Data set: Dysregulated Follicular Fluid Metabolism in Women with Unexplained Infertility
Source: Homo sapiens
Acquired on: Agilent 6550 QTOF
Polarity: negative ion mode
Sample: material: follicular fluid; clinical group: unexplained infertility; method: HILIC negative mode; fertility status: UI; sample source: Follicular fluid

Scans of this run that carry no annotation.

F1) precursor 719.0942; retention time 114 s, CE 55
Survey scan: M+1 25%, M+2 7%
MAJOR (>33%): [441.8257; 385.0085; 363.9279; 361.0497; 359.0412; 353.0282; 337.0350; 190.0086; 167.0202; 152.8665; 108.0554]
MODERATE (8-33%): [590.9907; 570.0679; 510.0183; 501.9037; 488.0452; 447.8446; 331.6938; 327.9571; 326.0351; 286.9145; 285.9132; 269.0757; 265.0136; 256.0099; 246.9430; 238.0834; 237.0850; 217.9290; 203.0100; 198.9769; 192.9179; 168.0289; 148.9344; 146.0353; 127.0048]

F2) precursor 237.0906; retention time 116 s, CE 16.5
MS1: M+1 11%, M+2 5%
MAJOR (>33%): [237.0902]
MINOR (<8%): [220.9879; 219.9290; 208.0869; 207.0736; 206.8231; 198.9868; 194.0567; 192.9524; 191.9341; 178.0334; 171.0197; 164.9207; 152.0272; 148.9982; 137.0052; 116.9935; 106.9808; 106.9607; 103.0381; 102.9490; 102.9416]

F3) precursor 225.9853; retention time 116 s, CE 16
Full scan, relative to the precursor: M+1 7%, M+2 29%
MAJOR (>33%): [168.0265; 100.0396]
MODERATE (8-33%): [169.0314; 167.0149; 153.9029; 141.8633; 139.8887; 126.8825; 124.0363; 103.0302]
MINOR (<8%): [190.9216; 170.8937; 168.0560; 155.9009; 153.8830; 148.9471; 143.8541; 121.9972; 101.0659]

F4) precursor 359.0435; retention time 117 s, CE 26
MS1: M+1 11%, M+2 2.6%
MAJOR (>33%): [168.0279]
MODERATE (8-33%): [336.0248; 237.0877; 225.9860; 225.9286; 222.9433; 201.9843; 180.9844; 177.0245; 169.0326; 161.8984; 154.8985; 150.0164; 128.0353; 103.0404; 102.9575; 100.0388]
MINOR (<8%): [312.9162; 295.0334; 266.9836; 256.9926; 222.9602; 193.0717; 191.9559; 190.9982; 188.9922; 167.0054; 158.9780; 123.9917; 118.8713; 118.0489; 114.8999]

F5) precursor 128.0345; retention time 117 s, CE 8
MAJOR (>33%): [128.0363]
MODERATE (8-33%): [112.0360; 110.9980]

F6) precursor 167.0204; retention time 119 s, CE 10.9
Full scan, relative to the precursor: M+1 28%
MAJOR (>33%): [167.0213; 124.0139]
MODERATE (8-33%): [148.8964; 134.8549; 132.8626; 126.9892; 125.0131; 124.0386; 103.0402]
MINOR (<8%): [122.9371; 100.0378]

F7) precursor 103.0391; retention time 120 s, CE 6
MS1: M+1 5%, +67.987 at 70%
MAJOR (>33%): [103.0394]

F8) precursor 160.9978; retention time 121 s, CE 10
MAJOR (>33%): [103.0358; 100.9585]
MODERATE (8-33%): [143.8614; 118.0080; 116.9656; 104.0396; 104.0245]
MINOR (<8%): [124.8830; 118.9430]

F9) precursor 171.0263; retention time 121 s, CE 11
MAJOR (>33%): [136.9378; 136.8631; 131.0830; 103.0386]
MODERATE (8-33%): [138.8611; 136.9148; 136.8334; 134.8651; 134.8533; 130.9632; 115.0380; 108.9899; 104.0250]
MINOR (<8%): [131.0629; 118.9966]

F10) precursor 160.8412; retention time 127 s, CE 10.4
MAJOR (>33%): [160.8422; 118.0296; 103.0323]
MODERATE (8-33%): [129.8514; 120.9340; 118.0111; 104.0428; 103.0020]
MINOR (<8%): [120.9493]

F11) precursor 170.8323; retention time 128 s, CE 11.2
MAJOR (>33%): [170.8340; 134.8648; 103.0378]
MODERATE (8-33%): [136.9166; 136.8615; 131.0812; 127.0519; 126.9695; 126.9224; 126.8714; 115.0343]

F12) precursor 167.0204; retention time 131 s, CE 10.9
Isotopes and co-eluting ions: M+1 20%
MAJOR (>33%): [134.8659; 132.8679; 132.8572; 124.0155; 100.0369; 100.0203]
MODERATE (8-33%): [167.0200; 132.9471; 126.0022; 125.0217; 124.9395; 123.8770; 122.0176]
MINOR (<8%): [150.9383; 134.8448; 126.8833; 124.9514; 103.0424; 100.0513]

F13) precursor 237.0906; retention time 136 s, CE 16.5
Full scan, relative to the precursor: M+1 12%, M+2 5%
MAJOR (>33%): [237.0905]
MODERATE (8-33%): [102.9539]
MINOR (<8%): [210.0400; 207.0771; 203.8261; 201.8627; 201.8173; 198.9720; 193.0636; 193.0532; 178.9757; 178.0083; 172.9939; 170.9869; 170.8933; 168.0248; 166.8530; 165.8709; 163.0251; 150.9167; 148.9004; 137.8900; 126.8817; 120.0132; 119.9974; 103.0402]

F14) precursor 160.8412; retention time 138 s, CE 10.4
MAJOR (>33%): [160.8416; 143.8636]
MODERATE (8-33%): [124.8907; 118.0304; 118.0060; 117.9317]

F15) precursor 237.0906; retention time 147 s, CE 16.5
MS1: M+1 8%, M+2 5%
MAJOR (>33%): [237.0889]
MINOR (<8%): [235.0737; 221.8615; 219.8413; 206.0627; 203.8298; 201.8310; 195.0438; 193.0603; 180.0949; 173.0901; 170.9164; 166.8665; 152.0315; 151.9238; 148.9137; 147.8993; 136.0014; 128.9980; 122.9339; 110.9046; 106.9793; 105.0147]

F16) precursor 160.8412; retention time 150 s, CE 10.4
MAJOR (>33%): [160.8422]
MODERATE (8-33%): [143.8607; 119.0156; 118.0300; 104.0215]
MINOR (<8%): [119.0346]

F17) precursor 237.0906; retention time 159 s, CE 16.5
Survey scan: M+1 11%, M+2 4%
MAJOR (>33%): [237.0912]
MINOR (<8%): [219.8416; 207.0646; 203.8137; 201.8258; 201.7963; 193.0636; 180.9000; 172.9027; 172.0564; 170.8939; 170.8390; 170.8254; 150.9087; 149.9943; 149.9048; 141.8710; 118.0565; 107.8998; 106.9807]

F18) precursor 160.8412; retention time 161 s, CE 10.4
MAJOR (>33%): [160.8410]
MODERATE (8-33%): [104.0360]
MINOR (<8%): [143.8787; 115.0305]

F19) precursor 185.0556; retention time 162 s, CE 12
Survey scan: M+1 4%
MAJOR (>33%): [168.8634; 167.8636; 166.8640; 141.0672]
MODERATE (8-33%): [168.8349; 159.8843; 158.9459; 143.8540; 125.0932; 123.0805; 119.0443; 114.9111]
MINOR (<8%): [166.8395; 148.8632; 144.9080; 113.0646]

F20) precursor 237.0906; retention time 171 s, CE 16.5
MAJOR (>33%): [237.0902]
MODERATE (8-33%): [201.8929]
MINOR (<8%): [221.8398; 221.0835; 219.8361; 218.9697; 207.0786; 207.0487; 201.9250; 201.8300; 201.8087; 195.0621; 193.0681; 191.8987; 170.9087; 163.0206; 158.9266; 156.8995; 147.8982; 136.9312; 110.0295; 108.9756; 106.9747; 102.9557]

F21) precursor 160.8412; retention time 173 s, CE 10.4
MAJOR (>33%): [160.8407]
MODERATE (8-33%): [143.8662; 125.8707; 119.0026; 118.0262]

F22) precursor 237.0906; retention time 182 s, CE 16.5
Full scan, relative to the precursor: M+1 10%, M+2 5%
MAJOR (>33%): [237.0915]
MINOR (<8%): [219.8408; 216.9699; 208.0818; 203.8643; 201.8007; 194.0403; 193.0677; 192.8800; 189.8693; 179.0430; 170.8855; 169.8624; 167.0554; 166.8530; 162.9983; 154.9646; 153.9868; 151.9196; 145.0967; 142.9924; 142.8566; 132.9390; 132.8913; 120.9303; 106.9791; 102.9556]

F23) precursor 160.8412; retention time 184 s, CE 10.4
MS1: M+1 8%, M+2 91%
MAJOR (>33%): [160.8423]
MODERATE (8-33%): [119.0374; 118.9985]

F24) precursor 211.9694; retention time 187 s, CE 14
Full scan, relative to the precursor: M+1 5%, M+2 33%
MAJOR (>33%): [154.0111]
MODERATE (8-33%): [155.0159; 136.0035; 110.0229]
MINOR (<8%): [110.0089]

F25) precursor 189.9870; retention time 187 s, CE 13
MAJOR (>33%): [132.0289]
MODERATE (8-33%): [158.8474; 114.9986; 114.0189]
MINOR (<8%): [148.9471; 147.9648; 133.0339; 131.9474; 128.9588; 116.0075; 115.0206; 100.9829]

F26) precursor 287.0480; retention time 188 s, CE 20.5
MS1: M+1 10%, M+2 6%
MAJOR (>33%): [132.0294]
MODERATE (8-33%): [133.0325; 115.0035]
MINOR (<8%): [114.0170]

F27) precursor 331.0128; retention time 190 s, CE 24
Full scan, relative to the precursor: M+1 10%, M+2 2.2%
MAJOR (>33%): [154.0108]
MODERATE (8-33%): [331.0144; 108.0056]
MINOR (<8%): [304.0183; 269.9922; 247.9900; 242.0003; 226.9982; 226.9450; 212.9777; 203.0084; 202.9681; 202.0095; 171.9431; 155.0158; 135.9996; 120.0064]

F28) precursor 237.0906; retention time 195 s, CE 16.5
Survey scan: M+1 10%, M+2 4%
MAJOR (>33%): [237.0899]
MINOR (<8%): [222.9004; 220.9264; 207.0799; 203.8367; 201.8221; 195.0719; 194.0652; 182.8676; 167.0332; 162.9964; 154.9929; 150.9169; 138.8611; 136.0041; 135.8982; 132.9353; 126.9502; 108.9771; 106.9762; 102.9483; 101.0213; 100.0473]

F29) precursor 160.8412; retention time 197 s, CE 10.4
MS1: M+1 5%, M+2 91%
MAJOR (>33%): [160.8374]
MODERATE (8-33%): [129.8657]
MINOR (<8%): [118.9321]

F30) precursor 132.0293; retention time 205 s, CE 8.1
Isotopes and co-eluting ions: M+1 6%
MAJOR (>33%): [132.0260]
MODERATE (8-33%): [115.9994]

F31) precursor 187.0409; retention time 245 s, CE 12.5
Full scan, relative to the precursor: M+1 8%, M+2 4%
MAJOR (>33%): [187.0413; 115.0197]
MODERATE (8-33%): [116.0230]
MINOR (<8%): [116.0065; 105.9954]

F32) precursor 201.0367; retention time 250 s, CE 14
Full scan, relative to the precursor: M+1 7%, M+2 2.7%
MAJOR (>33%): [164.8331]
MODERATE (8-33%): [187.9848; 166.8325; 165.8336; 163.8400; 159.0200; 144.9370; 127.0209; 112.9860]
MINOR (<8%): [175.0195; 131.0270; 131.0110; 116.0441; 110.9984]

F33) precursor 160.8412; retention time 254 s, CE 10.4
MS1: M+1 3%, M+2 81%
MAJOR (>33%): [160.8419]
MODERATE (8-33%): [129.8656]

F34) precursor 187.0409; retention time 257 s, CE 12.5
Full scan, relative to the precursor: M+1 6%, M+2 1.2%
MAJOR (>33%): [187.0406; 115.0201]

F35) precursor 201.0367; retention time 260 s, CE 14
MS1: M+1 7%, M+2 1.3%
MAJOR (>33%): [166.8323; 164.8345]
MODERATE (8-33%): [188.9926; 187.9841; 163.8380; 128.0220; 127.0248; 114.0107]
MINOR (<8%): [187.9501; 165.8380; 164.8046; 130.9854; 128.8956; 126.9779]

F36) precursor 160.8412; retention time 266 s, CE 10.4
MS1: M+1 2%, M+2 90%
MAJOR (>33%): [160.8397; 134.9097]
MODERATE (8-33%): [144.8619; 127.8704; 119.0194; 118.0267]

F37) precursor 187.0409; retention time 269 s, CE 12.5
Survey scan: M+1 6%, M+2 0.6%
MAJOR (>33%): [187.0418; 115.0205]
MINOR (<8%): [116.0259]

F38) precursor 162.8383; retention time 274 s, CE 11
MAJOR (>33%): [120.9378; 118.0149; 116.9882]
MODERATE (8-33%): [102.9377]

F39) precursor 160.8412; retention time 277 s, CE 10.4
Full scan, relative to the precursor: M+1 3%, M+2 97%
MAJOR (>33%): [160.8415]
MODERATE (8-33%): [129.8619]

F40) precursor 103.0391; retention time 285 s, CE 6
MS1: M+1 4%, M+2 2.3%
MAJOR (>33%): [103.0370]
MODERATE (8-33%): [101.0235]
